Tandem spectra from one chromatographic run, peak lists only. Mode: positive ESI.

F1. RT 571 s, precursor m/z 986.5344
146.983/21.1 577.515/5.4 577.548/4.1 599.500/19.6 600.507/7.5 723.501/29.1 724.500/10.6 782.388/5.0 782.567/100.0 783.571/43.6 784.499/4.2 784.575/16.1 850.558/5.6 851.560/3.7

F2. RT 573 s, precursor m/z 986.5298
146.982/30.5 164.994/4.1 184.072/4.3 577.526/10.8 599.495/15.9 600.509/10.7 723.492/38.3 724.491/19.0 725.497/4.6 782.416/6.5 782.566/100.0 783.561/51.6 784.570/16.8 850.553/5.7

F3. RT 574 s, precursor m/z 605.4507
158.963/7.2 174.136/5.1 200.957/5.9 321.240/5.5 323.193/92.0 324.193/28.4 325.211/100.0 326.185/8.4 326.216/22.3 327.148/4.2 327.223/43.3 328.216/11.5 602.495/4.0 603.473/4.4

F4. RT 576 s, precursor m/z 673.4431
323.197/100.0 324.120/5.8 324.200/25.8 325.146/4.0 325.210/75.4 326.216/16.3 327.217/67.6 328.194/4.8 328.228/14.7 329.233/8.9 369.344/4.5 423.422/3.7 606.524/4.2 671.578/3.8

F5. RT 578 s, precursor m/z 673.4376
109.095/8.2 200.952/10.2 323.191/100.0 324.196/27.1 325.195/21.9 326.211/12.2 327.164/11.7 327.219/74.6 328.229/14.9 328.267/5.5 344.863/6.0 392.261/5.4 671.359/5.5 671.611/5.5

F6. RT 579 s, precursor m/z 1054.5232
146.981/23.5 164.998/5.0 599.507/15.8 723.498/27.5 724.505/11.6 781.551/3.9 782.364/6.3 782.575/100.0 783.570/44.7 784.582/15.0 808.577/5.0 850.551/7.5 851.551/4.4 852.572/3.9

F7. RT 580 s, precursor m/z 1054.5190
146.981/13.0 577.525/4.9 599.499/16.5 600.501/4.4 723.497/25.7 724.499/12.3 782.369/4.0 782.566/100.0 783.573/58.6 784.567/10.2 785.571/3.7 808.588/3.9 850.551/4.5 851.576/4.2

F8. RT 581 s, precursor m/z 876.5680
146.981/100.0 323.186/16.1 325.214/14.9 603.529/16.7 625.520/41.7 626.516/24.0 627.545/15.8 749.506/53.0 750.506/21.5 751.525/24.6 808.579/67.0 809.586/66.2 810.587/41.5 811.601/15.1

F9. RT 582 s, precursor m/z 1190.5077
146.986/5.4 184.075/6.1 599.506/4.9 723.503/11.4 724.489/11.1 782.457/11.7 782.569/100.0 783.576/45.0 784.570/12.7 808.578/10.5 809.590/7.9 810.594/14.0 850.567/13.7 851.560/8.6

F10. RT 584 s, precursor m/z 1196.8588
146.983/12.8 599.494/9.5 600.506/11.0 723.492/19.4 724.496/11.6 782.460/14.9 782.572/100.0 783.577/49.4 784.457/5.4 784.523/6.4 784.572/12.5 808.588/12.4 811.600/7.0 850.610/4.7

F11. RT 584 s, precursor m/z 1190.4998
782.430/9.0 782.572/100.0 783.453/6.7 783.579/30.9 784.568/13.0 808.591/21.0 809.587/11.6 810.586/11.8 811.618/7.6 850.564/38.7 851.500/7.4 851.569/14.3 918.552/6.3 1054.516/7.0

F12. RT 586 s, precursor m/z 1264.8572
146.980/14.7 723.501/10.2 780.528/6.6 782.360/6.6 782.567/100.0 783.570/47.9 784.504/7.3 784.596/12.0 808.568/6.9 809.570/8.6 810.560/7.2 850.554/23.3 851.584/13.7 852.552/7.2

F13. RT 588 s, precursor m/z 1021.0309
158.965/6.9 561.505/6.8 723.483/9.6 724.499/6.3 782.565/100.0 783.484/8.5 783.579/57.7 784.527/7.8 784.566/10.6 808.593/12.1 810.607/6.8 850.557/28.6 851.572/19.0 918.534/10.7

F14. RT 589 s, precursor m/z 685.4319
685.137/0.9 685.207/1.1 685.434/100.0

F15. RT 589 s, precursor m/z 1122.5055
146.979/15.1 184.078/5.6 723.456/7.2 723.501/13.5 724.496/13.1 782.481/24.0 782.562/100.0 783.430/7.0 783.561/51.4 784.545/10.1 808.615/8.9 810.608/5.6 850.552/9.1 851.542/6.2

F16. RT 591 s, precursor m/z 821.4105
146.977/15.8 153.128/5.7 157.087/4.0 184.070/10.4 226.953/4.6 542.264/3.7 550.968/3.3 600.507/3.9 685.306/4.2 685.435/100.0 686.430/44.3 687.442/12.6 726.465/4.5 765.470/4.8

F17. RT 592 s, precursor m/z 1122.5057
599.499/6.5 723.420/8.7 723.493/22.7 724.480/10.2 782.453/11.2 782.565/100.0 783.565/55.4 784.568/15.7 808.587/9.4 810.600/6.7 811.586/5.4 850.528/8.5 850.560/9.9 851.556/6.1

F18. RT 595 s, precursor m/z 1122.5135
146.978/6.0 216.928/7.3 226.944/7.6 599.502/8.1 723.481/20.2 724.472/6.9 724.513/7.1 782.433/8.6 782.576/100.0 783.572/56.6 784.569/11.6 808.545/6.8 850.520/13.4 850.563/12.6

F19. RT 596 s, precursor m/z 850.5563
146.982/74.6 467.250/4.3 577.517/20.9 578.527/11.3 599.499/46.7 600.509/18.0 601.508/5.6 723.497/54.8 724.500/19.7 725.495/9.5 782.401/3.4 782.565/100.0 783.572/49.2 784.575/13.3

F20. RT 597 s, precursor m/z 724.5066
588.536/18.6 589.527/5.4 589.546/5.5 685.280/3.7 685.436/100.0 686.443/37.1 687.452/4.4

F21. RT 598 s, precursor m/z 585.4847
226.955/31.7 282.301/22.4 302.244/100.0 303.220/70.4 304.239/32.0 412.065/20.3 570.529/31.7 582.441/30.2 582.584/39.0 583.606/20.1

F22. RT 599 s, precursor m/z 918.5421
146.981/62.1 216.922/4.5 577.514/16.0 578.507/6.1 599.502/47.5 600.504/17.2 601.512/5.6 723.494/50.7 724.494/21.7 725.498/5.7 782.562/100.0 783.452/6.8 783.572/53.0 784.576/14.9

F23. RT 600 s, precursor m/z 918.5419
146.981/54.2 577.515/14.8 578.512/5.6 599.497/30.3 600.503/15.4 601.494/3.4 723.351/4.3 723.407/6.8 723.490/38.0 724.495/14.9 725.502/5.4 782.564/100.0 783.572/40.5 784.572/13.6

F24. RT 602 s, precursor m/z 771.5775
146.982/11.4 158.961/4.0 184.072/100.0 185.078/11.8 226.952/12.7 294.946/3.0 362.928/3.2 430.914/4.9 599.502/5.9 723.502/10.7 760.567/7.6 761.568/3.0 768.564/3.2

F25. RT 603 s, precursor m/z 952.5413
146.953/8.6 146.980/34.0 147.987/18.0 226.952/16.6 577.518/15.3 599.454/11.8 599.509/16.1 628.537/7.7 723.491/26.6 724.498/27.1 782.434/11.9 782.569/100.0 783.575/42.6 784.550/11.6

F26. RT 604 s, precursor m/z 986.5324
146.981/19.1 577.498/5.0 577.532/4.2 599.498/24.4 600.504/8.0 723.492/24.5 724.497/11.4 725.489/4.3 782.403/4.3 782.563/100.0 783.570/51.2 784.565/10.2 850.541/4.6 851.552/5.5

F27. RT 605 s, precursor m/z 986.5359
146.982/22.8 226.956/3.4 577.501/3.5 599.495/15.0 600.505/8.3 723.491/24.5 724.480/8.3 724.507/9.1 780.575/3.4 782.445/8.6 782.569/100.0 783.573/42.6 784.569/10.2 850.557/5.9

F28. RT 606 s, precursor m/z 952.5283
146.981/7.0 226.954/14.3 336.911/8.1 540.831/6.2 723.493/10.4 724.499/11.5 782.566/100.0 783.569/46.0 784.578/18.9 786.551/8.3 850.517/8.6 850.551/14.0 851.571/11.8 921.593/6.5

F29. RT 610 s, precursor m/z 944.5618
146.981/100.0 226.954/18.3 605.569/13.8 625.518/35.3 626.536/15.5 627.525/23.3 723.492/16.7 749.463/18.1 749.512/33.1 783.585/24.3 808.577/88.8 809.583/47.3 810.595/54.8 811.545/14.7

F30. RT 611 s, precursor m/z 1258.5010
146.986/14.9 723.505/14.6 782.474/15.4 782.561/100.0 783.571/70.1 784.554/10.7 808.582/16.7 809.586/8.8 810.614/12.7 811.597/9.7 850.483/10.8 850.563/29.1 851.499/9.1 851.554/16.1

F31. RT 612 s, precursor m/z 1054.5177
146.979/16.8 577.510/6.3 599.502/14.8 600.497/4.7 723.487/19.8 724.501/12.4 780.556/3.4 782.413/5.5 782.565/100.0 783.367/3.6 783.569/50.7 784.573/13.7 850.550/8.7 851.576/5.8

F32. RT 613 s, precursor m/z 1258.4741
146.978/7.1 723.488/9.5 782.566/100.0 783.425/7.4 783.573/58.5 784.583/12.3 808.552/9.5 808.590/14.0 809.572/12.4 810.578/8.7 850.458/8.3 850.568/18.5 851.550/9.8 918.550/13.1

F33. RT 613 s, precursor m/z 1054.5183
146.981/11.5 599.483/10.2 600.509/3.7 723.495/31.7 724.450/3.8 724.501/9.8 725.484/4.3 782.401/5.5 782.564/100.0 783.364/4.4 783.475/6.5 783.574/48.8 784.577/10.4 851.548/5.4

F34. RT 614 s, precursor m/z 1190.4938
146.985/5.9 723.488/11.3 782.443/10.5 782.573/100.0 783.431/7.6 783.576/54.1 784.580/12.6 808.590/16.5 809.593/14.7 810.592/5.7 811.587/6.0 850.562/23.6 851.577/9.8 918.534/6.7

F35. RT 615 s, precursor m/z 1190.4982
146.982/14.9 599.501/6.7 600.504/6.1 723.505/14.1 782.432/11.4 782.569/100.0 783.574/58.5 784.575/17.6 785.562/7.6 808.513/5.7 808.594/11.5 810.583/8.3 850.533/10.4 851.556/13.5

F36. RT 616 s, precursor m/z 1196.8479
723.428/7.3 723.507/6.2 724.503/8.1 756.547/6.8 782.567/100.0 783.567/55.4 784.467/6.3 784.563/29.9 808.469/7.6 808.542/10.1 808.598/12.3 810.601/7.6 850.522/18.0 851.543/8.3

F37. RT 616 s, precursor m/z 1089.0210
226.938/6.9 430.915/7.1 474.953/5.4 782.386/5.5 782.482/13.0 782.565/100.0 783.584/43.5 784.587/10.7 808.559/8.7 811.588/7.9 850.538/21.4 851.532/9.4 851.583/7.7 986.539/5.3

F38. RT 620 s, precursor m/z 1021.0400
146.971/7.9 226.954/6.2 723.447/7.9 723.499/8.3 782.271/6.4 782.370/11.1 782.567/100.0 783.569/28.4 784.582/14.3 808.550/10.3 809.595/12.5 810.590/7.9 850.536/11.8 851.557/8.8

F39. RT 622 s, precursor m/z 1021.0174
723.419/7.8 723.485/14.7 782.409/6.7 782.451/10.2 782.567/100.0 783.438/6.3 783.524/16.5 783.573/43.1 784.580/15.1 810.573/6.4 850.525/15.2 850.573/20.6 851.482/7.4 851.549/13.6

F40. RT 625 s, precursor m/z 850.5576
146.982/68.5 164.989/6.0 467.254/5.5 577.523/24.9 578.525/8.9 599.502/51.4 600.505/15.3 723.496/54.9 724.499/22.2 725.501/6.6 782.410/5.8 782.571/100.0 783.570/41.5 784.579/14.8

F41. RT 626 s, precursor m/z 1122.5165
226.952/3.3 723.479/4.9 724.491/5.4 782.573/100.0 783.571/56.2 784.567/9.3 808.594/3.5 850.420/4.6 850.557/27.6 851.560/17.8 852.558/9.4 918.517/5.1 986.540/3.4 1054.526/3.9

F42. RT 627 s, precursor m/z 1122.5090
226.948/4.1 724.514/3.9 782.287/5.3 782.567/100.0 783.477/10.2 783.572/39.8 784.567/11.6 850.444/7.5 850.557/29.5 851.479/5.9 851.567/14.1 852.545/7.2 918.476/4.0 986.566/4.1

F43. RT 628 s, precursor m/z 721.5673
158.965/6.0 176.069/4.2 200.954/4.2 216.927/5.7 226.950/14.5 320.963/5.2 353.123/4.7 353.226/100.0 354.236/12.5 355.228/4.9 378.897/4.5 551.302/4.1 719.567/4.5 721.569/76.3

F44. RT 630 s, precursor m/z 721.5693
158.971/8.7 226.913/4.0 226.949/13.3 243.934/5.0 294.928/3.6 325.217/3.6 336.933/3.6 353.178/9.6 353.231/100.0 354.234/17.4 355.229/4.8 685.417/3.6 719.546/6.0 721.573/56.6

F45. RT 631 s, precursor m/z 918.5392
146.981/70.4 164.991/8.1 265.248/4.4 577.517/14.7 578.523/5.6 599.500/39.0 600.507/19.3 723.488/48.3 724.484/14.5 725.504/6.6 782.414/8.6 782.565/100.0 783.565/53.3 784.566/13.8

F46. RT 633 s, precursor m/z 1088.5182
146.983/6.2 723.455/6.9 723.499/7.0 782.488/16.0 782.567/100.0 783.461/8.2 783.573/41.6 784.568/19.6 808.550/7.2 808.602/7.9 850.537/11.1 850.569/15.1 918.527/6.5 919.565/6.4

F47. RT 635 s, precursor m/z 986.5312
146.982/31.5 577.520/13.3 578.518/4.8 599.506/20.4 600.501/9.1 723.493/34.9 724.503/13.9 782.405/4.4 782.437/5.3 782.564/100.0 783.574/51.3 784.538/9.0 784.583/16.0 850.553/7.4

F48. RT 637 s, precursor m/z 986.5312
146.980/18.5 226.950/6.2 578.515/5.0 599.502/20.3 600.478/6.1 600.515/5.9 723.394/5.9 723.493/30.1 724.486/14.7 782.564/100.0 783.568/57.6 784.571/14.6 785.580/5.3 850.565/7.0

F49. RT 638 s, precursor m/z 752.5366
146.975/5.5 226.947/6.3 616.431/5.3 616.564/100.0 617.562/49.6 618.587/8.0 709.199/4.9 709.381/73.0 710.382/39.6 711.297/7.3 711.383/58.9 712.312/4.8 712.382/16.4 750.408/9.8

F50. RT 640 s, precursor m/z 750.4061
184.072/7.4 270.973/7.2 413.255/4.6 616.445/6.5 616.487/9.3 616.560/69.3 617.561/20.8 709.380/100.0 710.313/15.6 710.385/39.8 711.220/8.4 711.385/29.9 712.379/18.1 713.400/4.8

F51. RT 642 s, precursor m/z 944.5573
146.979/73.7 226.952/15.2 605.543/11.7 625.521/17.9 626.515/11.5 749.500/25.8 750.503/18.3 751.502/14.0 782.528/10.8 808.579/100.0 809.593/39.7 810.535/12.6 810.591/44.8 811.583/18.1

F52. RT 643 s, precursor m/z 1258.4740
362.923/9.9 723.486/10.6 782.424/8.3 782.563/100.0 783.574/46.9 784.569/13.5 785.585/9.9 808.584/7.7 809.578/10.4 850.472/6.6 850.550/42.5 851.558/12.0 852.589/7.7 919.575/9.8

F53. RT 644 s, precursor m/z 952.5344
146.981/5.7 226.948/20.4 268.958/6.1 270.973/8.1 294.936/5.8 336.873/5.0 608.874/5.4 723.499/6.9 724.479/9.5 782.439/7.0 782.572/100.0 783.556/28.1 784.581/9.9 811.614/5.8

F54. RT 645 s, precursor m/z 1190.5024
146.980/10.5 164.997/6.0 723.483/10.6 780.538/5.8 782.405/9.5 782.570/100.0 783.466/10.5 783.567/52.1 784.566/16.9 808.592/21.5 809.599/7.6 810.591/12.3 850.560/15.4 851.561/8.2

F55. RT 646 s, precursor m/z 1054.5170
146.982/16.2 226.951/8.0 577.524/5.6 599.501/10.0 600.449/3.5 600.498/3.3 723.492/23.5 724.486/10.3 782.363/3.2 782.570/100.0 783.569/49.9 784.582/8.8 850.551/8.4 851.567/4.0

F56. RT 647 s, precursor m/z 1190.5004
226.951/8.0 723.501/5.4 782.326/5.4 782.560/100.0 783.500/9.0 783.577/45.1 784.569/7.0 808.520/5.8 808.575/14.9 810.600/6.7 850.510/9.7 850.555/10.7 851.529/6.2 852.594/5.2

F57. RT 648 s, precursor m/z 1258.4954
184.074/5.9 226.948/6.2 723.484/6.9 724.531/8.2 782.561/100.0 783.565/48.9 784.570/15.1 808.586/10.7 810.595/9.2 850.505/13.5 850.564/26.5 851.513/8.1 851.565/13.8 918.540/7.1

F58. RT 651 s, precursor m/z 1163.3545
146.983/16.2 184.074/45.5 226.947/6.4 599.500/5.6 723.401/7.0 723.479/12.1 723.501/13.0 724.481/9.0 782.348/7.9 782.567/100.0 783.567/27.0 784.572/6.8 808.534/5.4 808.583/5.9

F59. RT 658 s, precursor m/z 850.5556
146.983/79.9 164.992/7.7 239.240/4.3 577.518/20.9 578.521/6.9 599.502/44.6 600.497/20.0 723.490/53.6 724.495/18.1 725.467/4.0 725.506/4.1 782.567/100.0 783.575/46.3 784.575/14.3

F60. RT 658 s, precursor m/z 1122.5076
146.979/8.9 226.952/7.6 600.494/6.9 723.500/14.5 724.490/7.6 782.397/7.8 782.500/34.6 782.569/100.0 783.399/5.6 783.464/7.5 783.570/43.0 784.593/15.6 808.583/5.3 850.554/15.9

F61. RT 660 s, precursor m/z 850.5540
146.980/68.6 164.993/4.8 467.252/4.8 577.513/21.4 578.524/8.1 599.501/40.3 600.502/14.4 601.506/5.8 723.496/53.9 724.502/29.0 725.494/5.8 782.568/100.0 783.575/48.6 784.571/12.2

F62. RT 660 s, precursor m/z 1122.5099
146.983/7.9 226.951/7.1 577.506/5.2 723.506/8.9 724.490/6.9 782.569/100.0 783.461/4.4 783.570/53.1 784.521/4.8 784.579/14.8 808.576/5.3 809.582/5.3 850.549/17.7 851.523/6.2

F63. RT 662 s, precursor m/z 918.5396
146.980/55.6 164.993/7.9 577.516/18.5 578.512/8.3 599.494/48.1 600.504/12.0 601.493/4.5 723.492/44.3 724.494/21.8 725.507/5.5 782.562/100.0 783.418/3.6 783.570/50.6 784.569/11.6

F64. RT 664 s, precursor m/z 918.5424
146.981/54.8 577.518/15.1 578.525/8.8 599.496/37.6 600.449/4.6 600.501/12.2 723.405/6.4 723.491/39.4 724.492/14.9 782.565/100.0 783.458/6.1 783.568/46.0 784.532/8.9 784.584/17.4

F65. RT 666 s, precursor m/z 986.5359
146.983/25.3 577.516/6.1 599.507/14.6 600.498/5.4 723.398/3.2 723.497/24.6 724.494/9.9 780.559/3.4 782.411/4.0 782.575/100.0 783.574/35.7 784.572/11.0 850.567/8.9

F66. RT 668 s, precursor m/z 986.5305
146.980/18.8 577.509/4.5 599.496/19.1 600.497/7.2 723.482/28.5 724.499/11.5 725.511/5.5 782.361/4.1 782.440/8.1 782.570/100.0 783.405/4.2 783.568/48.1 784.571/15.2 850.548/4.8

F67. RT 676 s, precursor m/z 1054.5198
146.983/28.5 226.953/5.2 577.515/5.0 599.493/13.1 600.496/6.2 723.491/17.2 724.507/11.3 725.492/3.9 782.401/4.4 782.565/100.0 783.568/44.3 784.573/11.5 850.563/4.8

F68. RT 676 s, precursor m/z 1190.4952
146.977/11.7 599.489/9.1 723.493/12.9 780.561/7.7 782.402/13.9 782.567/100.0 783.568/76.2 784.574/14.0 808.596/18.2 809.576/7.5 811.616/7.7 850.563/19.9 851.508/11.3 851.561/11.7

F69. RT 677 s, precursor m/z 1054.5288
226.953/4.7 430.915/4.4 723.500/5.8 780.550/4.3 782.377/5.3 782.574/100.0 783.573/43.1 784.584/12.1 785.582/5.0 850.555/19.1 851.496/4.7 851.560/8.8 918.534/6.1 919.548/4.0

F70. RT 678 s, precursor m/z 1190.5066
577.513/5.6 578.513/4.6 599.511/5.5 723.501/13.5 782.570/100.0 783.473/5.7 783.576/51.9 784.594/12.6 810.627/12.5 811.623/4.8 850.526/12.4 851.578/12.0 852.551/5.2 986.539/4.8

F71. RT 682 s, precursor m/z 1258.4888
723.460/8.6 782.474/10.9 782.562/100.0 783.529/25.7 783.572/55.1 784.539/8.6 784.583/14.4 808.598/7.7 810.617/6.9 850.508/20.2 850.562/20.1 851.554/13.9 852.562/7.0 1127.904/6.2

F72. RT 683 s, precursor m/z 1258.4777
723.496/13.5 724.500/10.5 782.490/31.1 782.573/100.0 783.571/54.4 784.558/9.6 785.582/10.1 808.563/13.3 809.578/7.7 850.557/39.6 851.492/8.3 851.543/14.8 851.586/15.3 852.557/9.9

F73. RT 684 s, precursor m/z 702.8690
158.964/27.4 184.078/12.3 226.952/100.0 227.957/8.4 294.942/15.9 335.211/3.9 362.842/4.1 362.892/5.1 362.926/7.0 430.908/9.4

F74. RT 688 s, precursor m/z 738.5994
226.949/11.7 367.205/9.0 367.244/41.0 368.256/11.1 369.259/8.3 670.351/5.9 670.538/20.9 670.614/100.0 671.613/60.3 672.610/13.0 735.529/8.4 735.597/27.1 736.511/11.7 736.597/20.0

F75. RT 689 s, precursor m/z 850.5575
146.982/84.2 164.997/5.9 226.954/6.8 577.519/23.9 578.508/8.6 579.527/5.4 599.504/48.5 600.504/16.6 723.492/62.1 724.492/20.4 725.498/5.7 782.568/100.0 783.572/56.1 784.562/12.2

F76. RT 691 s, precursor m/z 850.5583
146.981/89.9 158.965/11.7 164.994/6.4 226.951/15.6 577.519/19.8 578.521/9.3 599.500/47.8 600.507/26.8 723.494/51.5 724.495/20.5 725.509/6.1 782.565/100.0 783.573/45.0 784.575/11.6

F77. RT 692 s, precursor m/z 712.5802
644.596/100.0 645.596/42.7 646.597/13.1

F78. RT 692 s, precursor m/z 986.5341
146.983/22.5 158.965/33.8 226.950/82.6 294.941/6.4 577.506/8.0 599.501/23.4 600.502/9.1 644.591/8.8 723.492/31.2 724.495/12.1 782.565/100.0 783.572/52.4 784.572/11.4 850.568/6.5

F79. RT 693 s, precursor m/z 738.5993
159.999/4.9 184.071/7.7 367.073/4.7 367.182/10.3 367.242/74.8 368.251/13.5 670.403/10.2 670.512/13.0 670.609/100.0 671.614/43.9 672.631/8.5 673.644/6.1 735.595/27.4 736.579/15.3

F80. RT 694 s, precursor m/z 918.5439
146.981/51.2 158.966/36.9 226.951/100.0 577.523/13.6 599.500/38.9 600.503/10.6 644.588/15.2 645.604/7.1 723.498/41.5 724.428/6.3 724.501/18.9 782.568/75.2 783.568/32.8 784.581/12.7

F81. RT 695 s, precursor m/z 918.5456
146.981/60.2 158.963/49.6 226.949/100.0 294.941/12.5 577.518/20.0 599.503/39.5 600.511/14.7 644.593/22.1 645.606/8.1 723.496/48.5 724.496/22.6 782.567/96.9 783.570/41.7 784.576/11.5

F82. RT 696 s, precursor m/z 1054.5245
146.982/24.0 158.970/9.1 226.952/96.1 294.936/17.7 362.920/16.5 430.908/10.0 599.491/10.0 723.496/19.3 724.510/10.3 782.464/17.2 782.570/100.0 783.576/50.3 784.563/13.8 850.552/9.3

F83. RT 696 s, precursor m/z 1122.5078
146.980/16.8 158.966/13.6 226.952/100.0 294.938/13.1 362.919/37.4 430.918/14.7 723.486/16.5 782.562/95.9 783.574/51.0 784.518/8.6 784.566/9.6 850.514/10.2 850.549/16.0 851.560/10.2

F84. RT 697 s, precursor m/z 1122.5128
146.978/8.8 158.964/8.0 226.951/91.4 294.933/12.2 362.926/19.0 430.921/15.9 599.498/8.5 723.495/21.5 724.509/9.8 782.573/100.0 783.416/8.6 783.575/52.1 784.566/10.8 850.558/22.9

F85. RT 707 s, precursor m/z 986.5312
146.982/21.3 158.960/5.6 226.950/28.9 577.520/5.4 599.492/13.6 600.499/5.8 723.491/24.5 724.489/11.4 782.448/12.1 782.565/100.0 783.571/46.5 784.507/5.4 784.573/9.9 850.566/5.8

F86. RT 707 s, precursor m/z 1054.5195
146.981/20.7 226.951/26.0 294.943/5.1 430.912/6.1 599.506/14.3 600.518/6.9 723.484/31.4 724.500/9.3 782.360/5.6 782.562/100.0 783.572/42.5 784.535/10.8 784.594/12.9 850.572/4.7

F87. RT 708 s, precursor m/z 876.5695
146.981/100.0 158.965/22.7 226.953/50.1 603.527/22.7 625.480/18.7 625.516/60.9 626.522/16.7 749.516/52.7 750.501/21.7 751.523/40.6 806.489/19.4 808.567/91.9 809.581/51.1 810.598/46.3

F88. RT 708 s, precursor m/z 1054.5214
146.983/16.5 158.963/7.4 226.952/27.1 430.918/5.1 599.498/12.1 600.510/7.1 723.494/23.3 724.491/12.2 782.393/5.6 782.569/100.0 783.569/62.3 784.573/17.8 850.557/7.3 851.532/6.3

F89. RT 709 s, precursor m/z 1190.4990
226.950/15.4 362.934/10.1 430.908/6.3 599.501/7.0 723.502/12.2 724.491/9.1 780.560/8.9 782.407/7.7 782.564/100.0 783.474/12.7 783.573/43.9 784.579/11.3 808.580/8.1 850.555/15.0

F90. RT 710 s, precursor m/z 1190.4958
226.953/13.9 294.935/8.3 362.922/11.5 430.885/7.3 723.482/13.7 782.431/8.1 782.469/18.1 782.568/100.0 783.391/7.7 783.570/37.2 784.582/13.6 810.593/7.4 850.559/19.3 851.568/7.5

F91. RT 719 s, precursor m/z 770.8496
124.997/4.1 146.984/22.9 158.942/4.6 158.965/10.5 184.031/4.1 184.075/50.6 185.083/4.1 226.952/100.0 294.937/4.5 362.887/4.3 362.929/11.5 430.918/5.2 599.500/5.2 723.500/5.9

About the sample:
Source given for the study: animalia
Mass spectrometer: maXis
Preparation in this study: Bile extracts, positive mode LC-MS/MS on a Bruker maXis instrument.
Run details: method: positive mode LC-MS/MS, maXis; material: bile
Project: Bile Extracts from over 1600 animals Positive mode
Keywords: Bile Acids, Animals, Bile Salts
